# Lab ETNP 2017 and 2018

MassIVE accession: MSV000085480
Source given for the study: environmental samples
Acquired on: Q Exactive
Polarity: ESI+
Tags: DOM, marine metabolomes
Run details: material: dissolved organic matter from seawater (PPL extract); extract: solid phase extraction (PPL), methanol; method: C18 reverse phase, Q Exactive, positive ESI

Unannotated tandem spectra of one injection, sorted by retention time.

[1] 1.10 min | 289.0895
82.065 [0.008]
90.977 [0.021]
95.049 [0.012]
98.060 [0.010]
99.044 [0.015]
111.044 [0.009]
126.055 [0.008]
139.039 [0.008]
140.071 [0.008]
141.054 [0.013]
142.087 [0.008]
151.038 [0.008]
152.070 [0.009]
153.055 [0.011]
155.118 [0.021]
171.063 [0.009]
183.065 [0.011]
187.109 [0.010]
199.111 [0.009]
204.102 [0.009]
220.936 [0.008]
229.069 [0.008]
229.155 [0.014]
257.063 [0.009]
271.077 [0.019]
271.131 [0.022]
271.168 [0.012]
289.090 [1.000]

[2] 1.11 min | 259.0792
83.049 [0.017]
84.045 [0.019]
95.049 [0.017]
97.065 [0.016]
99.044 [0.024]
111.044 [0.016]
116.071 [0.016]
125.060 [0.019]
128.070 [0.014]
138.056 [0.017]
139.039 [0.031]
139.075 [0.029]
140.071 [0.018]
149.060 [0.020]
151.087 [0.015]
153.055 [0.020]
171.077 [0.018]
181.048 [0.016]
182.081 [0.019]
194.941 [0.022]
199.110 [0.024]
212.951 [0.018]
213.091 [0.018]
213.127 [0.028]
217.119 [0.022]
227.052 [0.033]
241.120 [0.038]
259.079 [1.000]

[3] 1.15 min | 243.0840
81.070 [0.010]
84.081 [0.009]
95.049 [0.021]
97.029 [0.014]
97.065 [0.010]
98.060 [0.017]
109.065 [0.010]
111.044 [0.009]
114.055 [0.013]
116.071 [0.012]
123.043 [0.009]
124.076 [0.014]
125.060 [0.011]
135.080 [0.011]
137.060 [0.013]
139.075 [0.009]
140.071 [0.016]
151.039 [0.008]
151.076 [0.012]
152.070 [0.013]
153.054 [0.008]
160.061 [0.008]
197.094 [0.015]
199.097 [0.009]
202.076 [0.011]
225.088 [0.011]
225.125 [0.020]
243.084 [1.000]

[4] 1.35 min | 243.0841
81.070 [0.008]
84.045 [0.008]
95.049 [0.007]
96.081 [0.008]
97.065 [0.008]
109.065 [0.012]
110.060 [0.011]
111.044 [0.008]
112.075 [0.008]
116.071 [0.015]
125.060 [0.008]
138.055 [0.007]
140.071 [0.014]
140.107 [0.014]
142.087 [0.009]
146.097 [0.008]
151.075 [0.008]
152.071 [0.017]
153.054 [0.010]
163.075 [0.009]
165.054 [0.007]
181.134 [0.013]
183.114 [0.008]
184.097 [0.011]
201.124 [0.014]
202.077 [0.011]
225.126 [0.013]
243.084 [1.000]

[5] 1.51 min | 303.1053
80.986 [0.006]
83.049 [0.009]
98.060 [0.009]
109.065 [0.008]
111.044 [0.009]
112.075 [0.006]
121.065 [0.005]
125.060 [0.010]
126.054 [0.007]
138.056 [0.006]
139.038 [0.008]
140.071 [0.006]
152.071 [0.006]
158.203 [0.006]
163.075 [0.007]
165.055 [0.005]
168.065 [0.007]
208.095 [0.006]
243.083 [0.012]
243.135 [0.010]
257.153 [0.008]
259.165 [0.007]
285.147 [0.010]
303.105 [1.000]

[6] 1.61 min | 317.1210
83.049 [0.016]
97.065 [0.012]
98.060 [0.012]
101.059 [0.010]
107.085 [0.012]
119.086 [0.012]
121.101 [0.011]
128.071 [0.015]
139.039 [0.010]
140.071 [0.011]
149.095 [0.012]
152.071 [0.015]
215.090 [0.015]
255.147 [0.013]
299.072 [0.018]
299.103 [0.020]
299.136 [0.020]
299.170 [0.020]
299.208 [0.014]
317.120 [1.000]

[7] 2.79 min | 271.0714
88.076 [0.026]
111.044 [0.009]
119.086 [0.009]
123.081 [0.009]
124.076 [0.009]
125.060 [0.009]
137.060 [0.012]
147.080 [0.009]
151.075 [0.013]
161.060 [0.008]
161.096 [0.009]
163.076 [0.009]
179.070 [0.013]
180.102 [0.012]
189.055 [0.009]
189.091 [0.014]
207.065 [0.019]
207.103 [0.009]
208.097 [0.009]
224.985 [0.020]
226.108 [0.011]
235.060 [0.008]
235.097 [0.010]
239.109 [0.023]
253.061 [0.024]
253.121 [0.016]
254.103 [0.023]
271.072 [1.000]

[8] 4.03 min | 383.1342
185.096 [0.361]
187.112 [0.410]
189.091 [0.362]
199.112 [0.373]
203.107 [0.362]
213.091 [0.465]
215.107 [0.469]
227.107 [0.485]
229.122 [0.448]
231.101 [0.552]
241.086 [0.368]
245.118 [0.466]
255.102 [0.411]
259.097 [0.580]
273.113 [0.828]
277.108 [0.390]
291.124 [0.449]
301.108 [0.902]
301.144 [0.587]
319.119 [1.000]
319.155 [0.399]
329.138 [0.399]
337.130 [0.609]
347.113 [0.862]
347.151 [0.528]
365.127 [0.969]
365.173 [0.471]
366.161 [0.363]

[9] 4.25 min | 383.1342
173.096 [0.406]
187.112 [0.441]
189.091 [0.362]
201.091 [0.381]
203.107 [0.428]
213.092 [0.419]
215.107 [0.486]
217.087 [0.342]
227.107 [0.478]
229.123 [0.394]
231.102 [0.503]
241.087 [0.349]
245.117 [0.398]
255.102 [0.445]
259.097 [0.580]
259.133 [0.375]
273.112 [0.695]
291.124 [0.480]
301.107 [0.732]
301.143 [0.501]
305.105 [0.350]
319.118 [0.957]
319.155 [0.428]
337.129 [0.540]
347.113 [0.683]
347.150 [0.505]
365.125 [1.000]
365.163 [0.448]

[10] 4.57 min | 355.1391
119.086 [0.347]
145.101 [0.365]
157.101 [0.371]
173.096 [0.465]
175.076 [0.344]
175.112 [0.344]
185.096 [0.326]
187.112 [0.424]
189.091 [0.450]
203.107 [0.547]
217.087 [0.336]
217.122 [0.423]
227.107 [0.379]
231.102 [0.655]
245.118 [0.702]
249.111 [0.397]
259.097 [0.469]
263.127 [0.427]
273.113 [0.760]
273.149 [0.445]
277.108 [0.521]
291.123 [1.000]
301.108 [0.403]
309.132 [0.523]
319.118 [0.826]
319.155 [0.465]
337.129 [0.953]
355.136 [0.641]

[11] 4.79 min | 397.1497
157.101 [0.254]
173.096 [0.249]
187.112 [0.259]
203.106 [0.255]
213.091 [0.247]
215.107 [0.255]
217.086 [0.247]
227.107 [0.246]
229.122 [0.265]
231.102 [0.272]
245.118 [0.402]
255.102 [0.278]
259.095 [0.246]
269.115 [0.343]
273.110 [0.492]
287.126 [0.461]
291.121 [0.289]
301.105 [0.371]
305.136 [0.300]
315.120 [0.474]
315.157 [0.246]
319.116 [0.324]
333.131 [0.728]
351.142 [0.343]
361.126 [0.439]
365.132 [0.601]
379.137 [0.582]
397.145 [1.000]

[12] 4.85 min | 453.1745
109.065 [0.492]
147.081 [0.371]
157.101 [0.387]
189.091 [0.405]
199.112 [0.469]
201.091 [0.438]
215.108 [0.405]
227.107 [0.412]
255.102 [0.383]
255.136 [0.404]
269.117 [0.514]
283.133 [0.494]
297.149 [0.421]
311.127 [0.436]
325.143 [0.372]
329.140 [0.442]
343.120 [0.459]
343.153 [0.537]
353.139 [0.463]
357.134 [0.444]
371.150 [0.758]
375.146 [0.463]
389.122 [0.416]
389.163 [0.650]
399.143 [0.438]
407.175 [0.390]
417.155 [0.790]
435.166 [1.000]

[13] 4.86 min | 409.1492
173.096 [0.113]
187.112 [0.112]
199.112 [0.115]
213.128 [0.129]
215.107 [0.151]
227.107 [0.123]
229.122 [0.137]
239.107 [0.141]
241.123 [0.131]
243.102 [0.119]
255.138 [0.120]
271.131 [0.158]
281.116 [0.122]
285.111 [0.184]
285.147 [0.118]
299.126 [0.219]
317.137 [0.174]
327.121 [0.189]
327.158 [0.162]
331.117 [0.141]
345.131 [0.283]
345.170 [0.121]
363.144 [0.198]
373.125 [0.212]
373.170 [0.133]
391.134 [0.299]
391.176 [0.131]
409.146 [1.000]

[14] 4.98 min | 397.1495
185.096 [0.378]
187.112 [0.385]
203.106 [0.396]
213.091 [0.401]
215.107 [0.405]
227.107 [0.492]
229.123 [0.431]
231.102 [0.433]
241.123 [0.450]
243.138 [0.404]
245.117 [0.476]
255.102 [0.431]
269.118 [0.473]
273.113 [0.701]
287.128 [0.735]
291.123 [0.442]
301.108 [0.400]
301.144 [0.373]
305.140 [0.421]
315.123 [0.786]
315.160 [0.496]
333.134 [1.000]
343.118 [0.443]
343.155 [0.379]
351.142 [0.494]
361.128 [0.757]
361.166 [0.474]
379.134 [0.932]

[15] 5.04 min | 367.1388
157.101 [0.194]
159.081 [0.152]
171.117 [0.177]
173.096 [0.203]
187.112 [0.157]
199.112 [0.198]
201.091 [0.191]
203.107 [0.177]
213.128 [0.169]
215.107 [0.273]
229.122 [0.269]
243.101 [0.225]
243.138 [0.209]
257.116 [0.316]
259.132 [0.185]
261.114 [0.164]
275.126 [0.271]
285.110 [0.280]
285.146 [0.256]
289.105 [0.198]
303.121 [0.438]
303.157 [0.296]
321.131 [0.288]
331.115 [0.268]
331.152 [0.281]
349.126 [0.493]
349.164 [0.302]
367.135 [1.000]

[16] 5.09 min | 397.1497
171.117 [0.482]
173.096 [0.449]
187.112 [0.481]
199.112 [0.533]
203.106 [0.510]
215.107 [0.492]
217.086 [0.455]
227.107 [0.504]
241.122 [0.517]
243.138 [0.471]
245.117 [0.608]
255.102 [0.481]
259.096 [0.476]
259.134 [0.465]
273.110 [0.732]
287.126 [0.725]
301.106 [0.499]
301.142 [0.468]
315.121 [0.654]
315.157 [0.677]
319.116 [0.577]
333.131 [0.933]
343.152 [0.465]
351.143 [0.641]
361.126 [0.777]
361.164 [0.473]
379.136 [1.000]
379.176 [0.597]

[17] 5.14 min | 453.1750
95.049 [0.264]
109.065 [0.227]
163.075 [0.240]
169.101 [0.220]
175.076 [0.216]
177.091 [0.234]
187.112 [0.221]
203.106 [0.229]
231.101 [0.225]
241.123 [0.268]
255.101 [0.242]
255.138 [0.229]
269.117 [0.281]
283.132 [0.228]
287.128 [0.253]
297.112 [0.245]
299.128 [0.226]
311.128 [0.329]
325.143 [0.309]
329.139 [0.274]
343.155 [0.332]
357.134 [0.277]
371.149 [0.462]
375.144 [0.231]
389.161 [0.418]
417.152 [0.367]
435.165 [0.495]
453.181 [1.000]

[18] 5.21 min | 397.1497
109.065 [0.281]
173.096 [0.271]
189.091 [0.260]
199.112 [0.258]
227.107 [0.284]
229.122 [0.262]
231.102 [0.266]
241.123 [0.299]
245.117 [0.307]
259.133 [0.333]
269.115 [0.318]
273.111 [0.386]
287.126 [0.363]
291.121 [0.254]
301.106 [0.307]
301.142 [0.269]
305.137 [0.304]
315.121 [0.361]
315.157 [0.369]
319.116 [0.282]
333.132 [0.462]
333.168 [0.295]
343.153 [0.261]
351.143 [0.345]
361.126 [0.408]
361.164 [0.406]
379.135 [0.533]
397.144 [1.000]

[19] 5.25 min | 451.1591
109.065 [0.090]
119.086 [0.109]
145.101 [0.091]
159.080 [0.097]
199.112 [0.089]
227.108 [0.091]
239.108 [0.089]
253.124 [0.087]
267.137 [0.095]
269.116 [0.096]
281.152 [0.111]
295.132 [0.090]
299.126 [0.105]
309.146 [0.115]
313.142 [0.117]
327.122 [0.092]
327.158 [0.102]
341.136 [0.120]
369.131 [0.106]
369.171 [0.112]
387.141 [0.169]
387.180 [0.091]
405.151 [0.101]
415.126 [0.136]
415.174 [0.128]
433.139 [0.256]
433.189 [0.109]
451.155 [1.000]

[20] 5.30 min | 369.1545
157.101 [0.407]
159.117 [0.337]
161.096 [0.411]
171.116 [0.388]
173.096 [0.358]
185.096 [0.422]
187.112 [0.423]
189.091 [0.335]
199.112 [0.394]
203.107 [0.435]
217.122 [0.528]
227.107 [0.401]
231.102 [0.411]
231.138 [0.358]
241.122 [0.384]
245.117 [0.704]
259.133 [0.684]
273.112 [0.516]
277.142 [0.375]
287.128 [0.763]
287.163 [0.347]
291.123 [0.474]
305.139 [1.000]
323.150 [0.562]
333.133 [0.712]
334.135 [0.331]
351.142 [0.867]
369.149 [0.531]

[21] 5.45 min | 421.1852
109.065 [0.153]
157.102 [0.149]
173.096 [0.155]
177.091 [0.141]
201.091 [0.148]
211.113 [0.154]
239.143 [0.136]
241.123 [0.182]
255.138 [0.168]
269.118 [0.150]
283.133 [0.164]
297.148 [0.192]
311.128 [0.194]
311.165 [0.197]
325.145 [0.145]
329.139 [0.170]
329.175 [0.136]
339.160 [0.214]
343.153 [0.135]
357.133 [0.204]
357.171 [0.333]
375.141 [0.170]
375.184 [0.183]
385.128 [0.139]
385.169 [0.257]
403.137 [0.244]
403.182 [0.435]
421.190 [1.000]

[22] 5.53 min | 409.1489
145.101 [0.481]
199.112 [0.500]
229.122 [0.545]
241.123 [0.584]
243.138 [0.493]
253.123 [0.524]
257.117 [0.638]
267.138 [0.480]
271.133 [0.590]
285.113 [0.634]
285.149 [0.657]
299.128 [0.680]
299.165 [0.504]
303.123 [0.560]
313.144 [0.488]
327.123 [0.514]
327.159 [0.878]
331.118 [0.596]
331.156 [0.516]
345.133 [0.863]
345.171 [0.909]
349.128 [0.510]
355.155 [0.534]
363.141 [0.680]
373.127 [0.612]
373.166 [0.824]
391.138 [1.000]
391.178 [0.983]

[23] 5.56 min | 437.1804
109.065 [0.340]
119.085 [0.358]
157.101 [0.385]
161.096 [0.397]
185.096 [0.338]
189.091 [0.361]
201.092 [0.381]
215.108 [0.394]
227.107 [0.374]
241.124 [0.343]
253.123 [0.388]
257.118 [0.348]
267.138 [0.400]
281.118 [0.425]
281.153 [0.368]
295.133 [0.420]
299.129 [0.411]
313.144 [0.504]
327.159 [0.524]
341.139 [0.379]
355.155 [0.712]
359.150 [0.464]
373.165 [0.735]
377.161 [0.397]
383.145 [0.393]
391.180 [0.390]
401.159 [0.717]
419.170 [1.000]

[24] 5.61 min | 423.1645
157.101 [0.123]
173.096 [0.136]
189.091 [0.156]
199.112 [0.124]
215.107 [0.145]
225.128 [0.147]
229.122 [0.140]
243.139 [0.125]
253.123 [0.155]
257.118 [0.122]
271.133 [0.153]
281.117 [0.153]
299.128 [0.202]
299.164 [0.122]
313.143 [0.212]
317.138 [0.149]
327.123 [0.166]
327.159 [0.128]
341.137 [0.189]
341.175 [0.152]
345.133 [0.156]
359.149 [0.250]
363.145 [0.133]
377.159 [0.178]
387.140 [0.234]
387.188 [0.131]
405.150 [0.353]
423.162 [1.000]

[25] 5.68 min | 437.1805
109.065 [0.499]
119.086 [0.401]
123.080 [0.355]
135.080 [0.346]
145.101 [0.362]
157.102 [0.331]
173.096 [0.398]
189.091 [0.394]
199.112 [0.387]
213.091 [0.324]
253.125 [0.407]
267.138 [0.427]
269.154 [0.328]
271.133 [0.396]
295.132 [0.428]
299.129 [0.385]
309.148 [0.402]
313.143 [0.596]
327.160 [0.528]
331.154 [0.365]
341.139 [0.398]
355.154 [0.685]
359.150 [0.668]
373.165 [0.702]
377.162 [0.371]
391.179 [0.404]
401.157 [0.781]
419.172 [1.000]

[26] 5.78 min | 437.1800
107.086 [0.137]
109.065 [0.160]
119.086 [0.149]
123.081 [0.130]
133.101 [0.161]
159.117 [0.128]
171.116 [0.137]
211.112 [0.130]
225.127 [0.143]
227.107 [0.127]
243.137 [0.129]
253.123 [0.181]
257.117 [0.131]
267.138 [0.193]
285.148 [0.175]
295.133 [0.195]
299.128 [0.169]
309.148 [0.166]
313.144 [0.279]
327.159 [0.223]
341.138 [0.184]
355.154 [0.258]
359.150 [0.215]
373.165 [0.277]
391.175 [0.176]
401.157 [0.292]
419.172 [0.405]
437.186 [1.000]

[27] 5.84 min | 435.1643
93.070 [0.075]
95.049 [0.083]
107.086 [0.097]
109.065 [0.106]
119.085 [0.077]
157.102 [0.084]
171.117 [0.088]
173.097 [0.093]
267.139 [0.076]
283.132 [0.083]
297.147 [0.091]
311.127 [0.074]
311.163 [0.093]
325.142 [0.098]
325.178 [0.084]
329.137 [0.079]
343.152 [0.086]
353.174 [0.109]
357.133 [0.080]
357.172 [0.090]
371.145 [0.144]
371.192 [0.113]
389.154 [0.091]
399.134 [0.074]
399.186 [0.108]
417.146 [0.206]
417.194 [0.097]
435.161 [1.000]

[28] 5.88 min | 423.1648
171.117 [0.135]
173.096 [0.126]
187.112 [0.129]
215.107 [0.120]
225.128 [0.138]
239.144 [0.123]
241.123 [0.135]
253.124 [0.149]
257.117 [0.125]
267.137 [0.137]
271.132 [0.166]
299.127 [0.190]
313.142 [0.175]
317.138 [0.119]
327.122 [0.119]
327.158 [0.139]
331.154 [0.119]
341.142 [0.147]
341.173 [0.161]
345.133 [0.149]
359.148 [0.211]
359.185 [0.171]
377.158 [0.159]
387.139 [0.148]
387.184 [0.169]
405.146 [0.322]
405.192 [0.194]
423.161 [1.000]

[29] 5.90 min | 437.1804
105.070 [0.138]
107.086 [0.119]
119.086 [0.142]
159.081 [0.121]
161.096 [0.126]
173.096 [0.126]
187.112 [0.155]
201.091 [0.124]
203.107 [0.123]
225.129 [0.124]
239.107 [0.143]
241.123 [0.125]
253.123 [0.147]
267.139 [0.133]
285.149 [0.134]
295.134 [0.160]
313.144 [0.168]
327.160 [0.172]
341.139 [0.149]
355.154 [0.221]
359.150 [0.172]
373.165 [0.194]
377.160 [0.133]
391.177 [0.154]
401.156 [0.243]
419.169 [0.369]
420.171 [0.120]
437.186 [1.000]

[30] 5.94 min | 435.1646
83.049 [0.071]
107.086 [0.062]
109.065 [0.075]
119.086 [0.085]
121.101 [0.063]
133.101 [0.065]
145.101 [0.071]
239.143 [0.063]
241.123 [0.067]
255.138 [0.073]
269.118 [0.070]
283.132 [0.073]
293.152 [0.068]
297.148 [0.067]
311.163 [0.078]
325.141 [0.082]
353.178 [0.073]
357.131 [0.086]
371.146 [0.116]
371.190 [0.108]
373.164 [0.073]
389.157 [0.078]
399.134 [0.087]
399.188 [0.069]
403.134 [0.071]
417.143 [0.130]
417.200 [0.129]
435.160 [1.000]

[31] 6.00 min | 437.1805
107.086 [0.129]
109.065 [0.113]
119.085 [0.119]
157.101 [0.110]
171.117 [0.107]
173.096 [0.137]
213.091 [0.108]
227.107 [0.106]
229.124 [0.119]
241.123 [0.101]
253.123 [0.149]
267.138 [0.134]
271.133 [0.132]
285.149 [0.102]
295.134 [0.114]
313.144 [0.196]
327.159 [0.151]
341.139 [0.148]
345.134 [0.106]
355.154 [0.191]
355.192 [0.117]
359.149 [0.123]
373.164 [0.257]
391.177 [0.129]
401.156 [0.245]
405.156 [0.121]
419.169 [0.326]
437.185 [1.000]

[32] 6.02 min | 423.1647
107.086 [0.152]
109.065 [0.142]
119.086 [0.129]
157.101 [0.117]
161.095 [0.115]
171.117 [0.124]
173.096 [0.122]
183.117 [0.116]
187.112 [0.126]
215.107 [0.139]
225.128 [0.139]
227.108 [0.134]
229.122 [0.122]
271.131 [0.140]
299.126 [0.192]
313.141 [0.150]
327.158 [0.130]
331.152 [0.136]
341.140 [0.149]
341.174 [0.150]
359.147 [0.191]
359.188 [0.161]
377.157 [0.163]
387.138 [0.172]
387.186 [0.149]
405.148 [0.279]
405.191 [0.147]
423.160 [1.000]

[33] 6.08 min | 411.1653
121.101 [0.221]
159.117 [0.241]
161.096 [0.230]
173.097 [0.239]
187.112 [0.250]
189.092 [0.241]
199.112 [0.233]
215.106 [0.252]
241.123 [0.270]
255.139 [0.286]
269.117 [0.274]
273.116 [0.237]
273.145 [0.231]
287.128 [0.331]
301.143 [0.269]
315.124 [0.239]
319.155 [0.260]
329.139 [0.287]
329.175 [0.255]
333.134 [0.302]
347.149 [0.378]
347.187 [0.267]
365.157 [0.233]
375.136 [0.288]
375.186 [0.310]
393.147 [0.361]
393.200 [0.249]
411.161 [1.000]

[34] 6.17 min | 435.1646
107.086 [0.503]
109.065 [0.517]
119.086 [0.552]
121.101 [0.401]
123.080 [0.435]
135.081 [0.453]
161.096 [0.514]
173.096 [0.490]
189.091 [0.416]
197.132 [0.415]
227.108 [0.401]
229.123 [0.419]
241.122 [0.591]
251.145 [0.481]
269.118 [0.401]
307.132 [0.414]
311.127 [0.568]
311.164 [0.504]
329.138 [0.420]
353.175 [0.484]
357.131 [0.429]
357.171 [0.554]
371.186 [0.921]
389.154 [0.511]
389.204 [0.396]
399.183 [0.823]
417.151 [0.804]
417.201 [1.000]

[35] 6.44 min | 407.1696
93.070 [0.095]
107.085 [0.124]
116.071 [0.120]
119.086 [0.086]
157.101 [0.090]
173.096 [0.089]
241.122 [0.114]
255.138 [0.126]
269.118 [0.092]
283.133 [0.109]
297.148 [0.128]
301.143 [0.091]
311.127 [0.113]
315.159 [0.118]
325.143 [0.108]
325.179 [0.090]
329.137 [0.116]
343.153 [0.178]
343.190 [0.120]
347.146 [0.087]
361.164 [0.145]
365.279 [0.109]
371.146 [0.116]
371.186 [0.120]
375.143 [0.104]
389.155 [0.249]
389.197 [0.130]
407.167 [1.000]

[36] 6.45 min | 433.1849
93.070 [0.389]
107.086 [0.328]
109.065 [0.428]
119.086 [0.366]
121.101 [0.368]
123.081 [0.333]
133.101 [0.378]
135.080 [0.348]
145.102 [0.439]
157.101 [0.452]
161.096 [0.333]
171.117 [0.336]
173.096 [0.386]
203.107 [0.316]
211.112 [0.323]
215.107 [0.322]
267.138 [0.336]
281.154 [0.369]
309.148 [0.345]
323.164 [0.442]
327.159 [0.368]
341.175 [0.406]
355.155 [0.362]
369.170 [0.771]
373.165 [0.310]
387.180 [0.494]
397.160 [0.694]
415.173 [1.000]

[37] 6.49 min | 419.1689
107.086 [0.056]
119.085 [0.050]
133.101 [0.051]
143.118 [0.062]
145.101 [0.053]
157.101 [0.063]
173.097 [0.055]
183.117 [0.053]
199.112 [0.058]
209.133 [0.051]
225.128 [0.053]
253.122 [0.056]
281.153 [0.061]
295.133 [0.069]
295.168 [0.055]
309.148 [0.051]
323.164 [0.059]
327.159 [0.059]
337.179 [0.065]
341.138 [0.053]
355.154 [0.074]
355.191 [0.084]
373.162 [0.084]
383.189 [0.081]
387.143 [0.051]
401.153 [0.124]
401.205 [0.092]
419.167 [1.000]

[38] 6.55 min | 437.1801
81.070 [0.116]
107.086 [0.136]
109.065 [0.121]
119.085 [0.156]
123.080 [0.111]
157.101 [0.110]
159.117 [0.128]
161.096 [0.130]
225.128 [0.115]
229.123 [0.141]
253.124 [0.123]
257.154 [0.118]
267.138 [0.113]
281.153 [0.112]
295.168 [0.118]
299.164 [0.110]
313.143 [0.161]
327.159 [0.121]
341.138 [0.142]
355.152 [0.117]
355.192 [0.116]
359.146 [0.126]
373.162 [0.178]
391.174 [0.114]
401.153 [0.173]
405.154 [0.114]
419.163 [0.302]
437.178 [1.000]

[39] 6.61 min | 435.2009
83.049 [0.156]
93.070 [0.167]
107.086 [0.198]
109.065 [0.219]
119.086 [0.225]
121.101 [0.179]
135.081 [0.157]
145.101 [0.190]
151.075 [0.158]
159.117 [0.177]
171.117 [0.193]
173.097 [0.184]
183.117 [0.170]
223.148 [0.160]
227.106 [0.159]
297.149 [0.223]
311.165 [0.229]
325.181 [0.176]
339.159 [0.235]
343.154 [0.175]
353.175 [0.206]
357.170 [0.189]
371.186 [0.284]
399.181 [0.323]
403.132 [0.177]
417.150 [0.194]
417.195 [0.395]
435.206 [1.000]

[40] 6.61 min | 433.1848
107.086 [0.061]
109.065 [0.067]
119.086 [0.082]
133.102 [0.062]
145.101 [0.065]
149.096 [0.059]
157.101 [0.083]
169.101 [0.066]
171.117 [0.060]
173.096 [0.089]
175.075 [0.060]
185.096 [0.061]
211.112 [0.062]
281.154 [0.071]
295.133 [0.063]
309.149 [0.074]
323.164 [0.059]
327.160 [0.080]
341.176 [0.081]
351.196 [0.061]
355.154 [0.071]
369.169 [0.107]
371.185 [0.061]
387.179 [0.096]
397.161 [0.089]
401.160 [0.060]
415.173 [0.172]
433.190 [1.000]

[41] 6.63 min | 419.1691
95.085 [0.057]
107.085 [0.058]
119.085 [0.057]
121.101 [0.058]
135.080 [0.066]
157.101 [0.064]
159.117 [0.059]
161.096 [0.063]
183.116 [0.061]
225.128 [0.074]
253.123 [0.060]
267.137 [0.072]
281.152 [0.076]
295.136 [0.060]
295.163 [0.060]
313.141 [0.061]
327.157 [0.080]
337.178 [0.086]
341.173 [0.079]
355.152 [0.061]
355.193 [0.088]
365.175 [0.062]
373.162 [0.082]
375.179 [0.076]
383.187 [0.090]
401.149 [0.132]
401.194 [0.126]
419.165 [1.000]

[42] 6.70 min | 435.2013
95.086 [0.188]
107.086 [0.243]
109.065 [0.165]
119.085 [0.200]
121.101 [0.174]
123.080 [0.169]
131.086 [0.164]
133.101 [0.168]
135.081 [0.151]
157.102 [0.193]
159.117 [0.202]
161.097 [0.178]
173.096 [0.158]
183.117 [0.176]
229.123 [0.146]
255.138 [0.190]
283.169 [0.156]
297.150 [0.207]
311.164 [0.238]
329.176 [0.194]
339.160 [0.161]
353.175 [0.181]
371.186 [0.348]
389.158 [0.150]
389.202 [0.174]
399.179 [0.277]
417.193 [0.421]
435.205 [1.000]

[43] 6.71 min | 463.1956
81.070 [0.096]
95.049 [0.098]
105.070 [0.088]
107.086 [0.093]
109.065 [0.134]
119.086 [0.092]
121.102 [0.135]
123.081 [0.103]
133.101 [0.092]
135.081 [0.114]
145.101 [0.101]
149.096 [0.089]
157.101 [0.113]
159.081 [0.086]
163.076 [0.096]
177.091 [0.106]
187.112 [0.102]
197.133 [0.100]
325.144 [0.093]
353.176 [0.087]
381.170 [0.109]
399.182 [0.127]
403.176 [0.088]
409.202 [0.089]
431.170 [0.103]
445.181 [0.215]
445.234 [0.089]
463.200 [1.000]

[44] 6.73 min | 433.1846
107.086 [0.065]
109.065 [0.073]
119.086 [0.065]
123.080 [0.056]
131.086 [0.056]
143.118 [0.067]
145.101 [0.061]
159.117 [0.056]
161.096 [0.059]
171.117 [0.056]
173.096 [0.072]
201.091 [0.059]
281.153 [0.062]
299.165 [0.058]
309.148 [0.088]
323.165 [0.057]
327.158 [0.064]
337.144 [0.057]
341.175 [0.079]
351.159 [0.055]
355.154 [0.058]
369.168 [0.092]
387.177 [0.093]
397.160 [0.081]
397.203 [0.062]
401.159 [0.069]
415.172 [0.185]
433.189 [1.000]

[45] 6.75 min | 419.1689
107.086 [0.055]
119.085 [0.052]
121.101 [0.055]
135.081 [0.056]
145.102 [0.055]
157.101 [0.051]
171.117 [0.055]
173.096 [0.049]
183.117 [0.051]
197.133 [0.057]
211.112 [0.051]
267.137 [0.051]
281.152 [0.053]
295.130 [0.055]
295.162 [0.057]
313.141 [0.058]
327.157 [0.063]
327.194 [0.050]
341.172 [0.055]
355.189 [0.084]
373.162 [0.060]
373.205 [0.061]
375.179 [0.061]
383.189 [0.068]
387.144 [0.053]
401.152 [0.124]
401.205 [0.088]
419.165 [1.000]

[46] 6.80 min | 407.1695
133.101 [0.080]
145.101 [0.081]
157.101 [0.086]
159.117 [0.080]
171.117 [0.084]
197.132 [0.097]
199.112 [0.079]
227.107 [0.094]
241.123 [0.091]
255.139 [0.101]
269.154 [0.103]
283.134 [0.097]
283.170 [0.100]
297.149 [0.101]
301.144 [0.087]
311.164 [0.090]
315.160 [0.090]
325.180 [0.105]
329.138 [0.129]
329.176 [0.109]
343.154 [0.132]
343.191 [0.098]
361.165 [0.158]
371.148 [0.082]
371.186 [0.096]
389.154 [0.180]
389.203 [0.160]
407.168 [1.000]

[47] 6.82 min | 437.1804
83.049 [0.125]
95.086 [0.124]
107.086 [0.125]
119.086 [0.177]
121.101 [0.128]
133.101 [0.138]
135.080 [0.125]
145.102 [0.155]
157.101 [0.133]
161.095 [0.139]
173.096 [0.140]
189.091 [0.151]
203.107 [0.121]
225.128 [0.144]
227.107 [0.128]
253.123 [0.125]
267.138 [0.162]
281.153 [0.152]
299.165 [0.129]
313.143 [0.152]
341.176 [0.133]
355.192 [0.143]
359.146 [0.131]
373.162 [0.135]
401.200 [0.180]
419.161 [0.203]
419.209 [0.167]
437.177 [1.000]

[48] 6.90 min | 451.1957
107.086 [0.192]
109.065 [0.165]
109.101 [0.118]
119.085 [0.160]
121.101 [0.133]
123.081 [0.118]
133.102 [0.151]
135.081 [0.118]
147.081 [0.126]
149.096 [0.120]
157.102 [0.145]
159.117 [0.120]
173.097 [0.143]
175.112 [0.135]
177.091 [0.114]
187.112 [0.114]
189.091 [0.113]
199.112 [0.145]
241.123 [0.117]
313.144 [0.113]
327.160 [0.114]
341.176 [0.119]
355.154 [0.131]
369.169 [0.115]
387.177 [0.179]
415.213 [0.145]
433.181 [0.200]
451.201 [1.000]

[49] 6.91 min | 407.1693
105.070 [0.090]
107.086 [0.092]
119.085 [0.098]
121.101 [0.086]
145.101 [0.086]
157.101 [0.092]
171.117 [0.098]
227.108 [0.101]
229.123 [0.085]
241.123 [0.111]
255.138 [0.089]
269.117 [0.091]
269.154 [0.092]
283.133 [0.136]
283.170 [0.094]
301.144 [0.086]
311.165 [0.100]
315.159 [0.091]
325.180 [0.112]
329.138 [0.152]
343.154 [0.136]
343.192 [0.157]
361.165 [0.140]
371.145 [0.110]
371.187 [0.161]
389.151 [0.168]
389.203 [0.159]
407.168 [1.000]

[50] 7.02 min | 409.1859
93.070 [0.256]
105.070 [0.221]
107.086 [0.264]
119.085 [0.268]
133.101 [0.254]
157.101 [0.260]
159.117 [0.220]
171.117 [0.260]
177.091 [0.228]
187.112 [0.241]
211.112 [0.221]
215.107 [0.278]
229.122 [0.277]
257.118 [0.220]
257.154 [0.236]
271.133 [0.227]
285.148 [0.338]
299.164 [0.301]
313.144 [0.358]
317.175 [0.282]
327.159 [0.342]
331.154 [0.410]
341.138 [0.214]
345.170 [0.435]
363.182 [0.259]
373.163 [0.346]
391.174 [0.580]
409.189 [1.000]

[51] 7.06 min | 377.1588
119.086 [0.111]
145.101 [0.095]
157.101 [0.119]
171.117 [0.109]
183.117 [0.121]
197.133 [0.099]
211.112 [0.100]
211.148 [0.095]
239.144 [0.095]
243.139 [0.094]
253.159 [0.098]
257.117 [0.092]
257.154 [0.100]
267.139 [0.098]
271.134 [0.100]
271.169 [0.137]
285.149 [0.104]
285.185 [0.101]
299.128 [0.093]
299.164 [0.134]
313.144 [0.126]
313.180 [0.203]
331.155 [0.143]
331.189 [0.146]
341.175 [0.179]
359.148 [0.206]
359.186 [0.248]
377.157 [1.000]
